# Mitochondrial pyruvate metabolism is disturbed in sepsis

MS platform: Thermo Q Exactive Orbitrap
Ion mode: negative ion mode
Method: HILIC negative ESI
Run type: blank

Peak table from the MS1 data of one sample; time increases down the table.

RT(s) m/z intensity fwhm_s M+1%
46 112.986 1.6e7 2 -
48 116.921 6.6e6 3 -
48 132.924 6.5e6 3 -
48 99.926 5.0e6 7 -
48 409.828 2.1e6 3 -
48 233.867 6.4e6 4 -
48 217.960 2.5e6 7 -
48 453.945 1.5e6 5 -
48 318.973 1.2e6 7 -
49 158.939 2.2e7 5 -
49 221.958 1.4e7 49 -
49 191.056 1.3e7 59 -
49 171.066 1.0e7 15 -
49 73.030 1.0e7 10 -
49 177.056 9.1e6 6 9
49 203.056 9.0e6 14 9
49 205.071 5.5e6 14 10
49 141.017 5.5e6 22 -
49 85.030 5.2e6 31 -
49 231.087 3.9e6 55 -
49 135.045 3.6e6 14 -
49 163.040 3.4e6 15 -
49 99.045 3.2e6 14 -
49 149.061 2.8e6 14 -
49 71.014 2.8e6 43 -
49 101.061 2.7e6 7 -
49 201.957 2.6e6 6 -
49 97.030 2.6e6 85 -
49 225.968 2.6e6 10 -
49 197.082 2.5e6 41 -
49 316.977 2.5e6 21 -
49 159.939 2.5e6 5 -
49 249.989 2.2e6 6 -
49 261.097 2.1e6 56 -
49 239.983 2.0e6 3 -
49 233.103 2.0e6 14 -
49 219.087 2.0e6 14 -
49 215.092 1.9e6 56 -
49 243.087 1.8e6 55 -
49 259.081 1.8e6 68 -
49 191.071 1.8e6 14 -
49 273.097 1.8e6 56 -
49 177.077 1.7e6 5 -
49 234.864 1.6e6 6 -
49 108.046 1.6e6 16 -
49 149.024 1.5e6 21 -
49 138.056 1.2e6 19 -
49 169.087 1.2e6 15 -
49 163.061 1.2e6 121 -
49 241.071 1.1e6 85 -
49 163.077 1.1e6 5 -
49 181.087 1.1e6 14 -
49 156.945 1.1e6 4 -
49 137.061 1.9e7 13 7
49 125.024 1.2e7 52 7
49 108.022 1.1e7 15 -
49 179.071 1.1e7 15 9
49 235.978 1.1e7 13 -
49 122.037 1.0e7 10 -
49 174.955 7.3e6 38 -
49 355.908 7.0e6 7 7
49 175.040 5.1e6 13 -
49 232.869 4.7e6 5 -
49 248.991 2.9e6 6 -
49 176.950 2.8e6 35 -
49 235.082 2.3e6 1044 -
49 166.051 2.2e6 28 -
49 224.970 2.1e6 6 -
49 150.032 2.0e6 13 -
49 354.910 2.0e6 6 -
49 209.082 1.9e6 27 -
49 238.985 1.8e6 3 -
49 225.076 1.7e6 93 -
49 221.081 1.7e6 25 -
49 176.970 1.6e6 17 -
49 193.087 1.5e6 15 -
49 275.113 1.4e6 56 -
49 174.934 1.3e6 19 -
49 219.066 1.3e6 43 -
49 164.048 1.3e6 13 -
49 91.921 1.2e6 17 -
49 207.942 1.2e6 3 -
50 220.960 1.3e7 35 6
50 263.006 8.9e6 6 8
50 397.919 5.7e6 12 -
50 264.004 4.4e6 6 -
50 398.917 3.3e6 13 -
50 397.955 2.5e6 3 -
50 396.921 2.5e6 11 -
50 439.966 2.3e6 5 -
50 399.914 2.0e6 13 -
50 384.911 1.9e6 11 -
50 398.953 1.9e6 5 -
50 365.918 1.7e6 5 -
50 531.872 1.2e6 5 -
50 438.968 1.2e6 5 -
50 440.964 1.2e6 5 -
52 222.955 4.6e6 36 -
52 383.903 1.2e6 11 -
53 90.934 1.8e6 17 -
